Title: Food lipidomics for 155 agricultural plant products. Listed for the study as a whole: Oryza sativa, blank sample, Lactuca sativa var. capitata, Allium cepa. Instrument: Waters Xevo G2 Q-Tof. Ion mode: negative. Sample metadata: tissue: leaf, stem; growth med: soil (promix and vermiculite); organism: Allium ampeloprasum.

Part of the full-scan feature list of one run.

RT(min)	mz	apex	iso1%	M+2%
2.70	762.247	2.7e2	-	-
2.70	964.479	1.9e2	-	-
2.70	731.443	6.6e2	-	-
2.70	995.563	6.3e2	71	-
2.70	949.547	5.7e2	-	-
2.70	842.470	2.4e2	-	-
2.71	952.567	6.5e2	-	-
2.71	1013.575	3.3e2	-	-
2.71	988.531	3.9e2	-	-
2.71	1049.544	3.5e2	-	-
2.71	199.806	3.3e2	-	-
2.71	223.835	2.3e2	-	-
2.72	1049.516	4.1e2	-	-
2.72	999.574	2.6e2	-	-
2.72	669.451	5.1e2	-	-
2.72	841.456	5.0e2	-	-
2.72	989.544	4.9e2	-	-
2.72	963.479	3.6e2	-	-
2.72	853.534	2.2e2	-	-
2.72	671.466	6.6e2	-	-
2.72	987.535	6.0e2	-	-
2.73	646.424	3.7e2	-	-
2.74	991.566	2.8e2	-	-
2.74	968.576	2.3e2	-	-
2.74	133.042	2.2e2	-	-
2.74	322.708	2.7e2	-	-
2.75	949.539	2.6e2	-	-
2.75	182.839	2.0e2	-	-
2.75	759.466	3.0e2	-	-
2.76	832.493	4.8e2	-	-
2.76	886.542	3.0e2	-	-
2.76	830.485	2.0e2	-	-
2.76	177.900	4.3e2	-	-
2.76	142.882	2.4e2	-	-
2.76	121.037	2.2e2	-	-
2.77	775.482	2.4e2	-	-
2.78	831.487	5.2e2	-	-
2.78	755.441	5.1e2	-	-
2.78	257.820	3.6e2	-	-
2.78	194.082	2.0e2	-	-
2.79	756.461	4.8e2	-	-
2.80	829.469	4.1e2	-	-
2.80	645.424	2.1e2	-	-
2.81	137.008	2.4e2	-	-
2.81	798.481	2.3e2	-	-
2.82	695.462	4.2e2	-	-
2.83	261.897	4.7e2	-	-
2.83	851.518	2.6e2	-	-
2.83	693.448	2.4e2	-	-
2.83	989.556	3.7e2	-	-
2.83	755.453	3.2e2	-	-
2.83	857.527	2.2e2	-	-
2.84	664.464	3.7e2	-	-
2.84	177.902	2.0e2	-	-
2.84	760.253	3.2e2	-	-
2.85	786.487	4.5e2	-	-
2.85	843.504	2.4e2	-	-
2.85	696.464	2.2e2	-	-
2.85	830.515	3.7e2	-	-
2.85	137.013	3.2e2	-	-
2.85	160.842	2.8e2	-	-
2.85	690.437	2.1e2	-	-
2.86	355.162	3.0e2	-	-
2.87	697.475	1.9e2	-	-
2.87	997.582	6.8e2	85	-
2.87	758.460	3.7e2	-	-
2.87	162.843	3.2e2	-	-
2.87	998.568	3.1e2	-	-
2.87	664.448	2.7e2	-	-
2.88	124.050	2.2e2	-	-
2.88	257.819	6.9e2	-	-
2.88	774.501	4.2e2	-	-
2.88	857.539	3.6e2	-	-
2.88	174.952	2.0e2	-	-
2.89	669.440	5.9e2	-	-
2.89	374.132	2.8e2	-	-
2.89	384.159	5.5e2	-	-
2.89	695.473	3.7e2	66	-
2.89	187.939	2.5e2	-	-
2.90	255.821	4.4e2	-	-
2.90	101.933	2.7e2	-	-
2.90	840.571	2.6e2	-	-
2.90	832.523	2.3e2	-	-
2.90	989.567	5.2e2	-	-
2.90	137.008	2.2e2	-	-
2.91	856.528	5.3e2	-	-
2.91	695.464	5.0e2	-	-
2.91	999.590	2.5e2	-	-
2.91	832.505	2.0e2	-	-
2.91	789.519	7.7e2	-	-
2.91	130.041	3.1e2	-	-
2.92	263.893	2.3e2	-	-
2.92	966.496	2.2e2	-	-
2.92	120.055	2.1e2	-	-
2.92	831.483	5.6e2	-	-
2.92	320.714	5.4e2	-	-
2.92	838.536	3.1e2	-	-
2.92	914.390	1.9e2	-	-
2.93	849.494	5.8e2	-	-
2.93	965.493	2.6e2	-	-
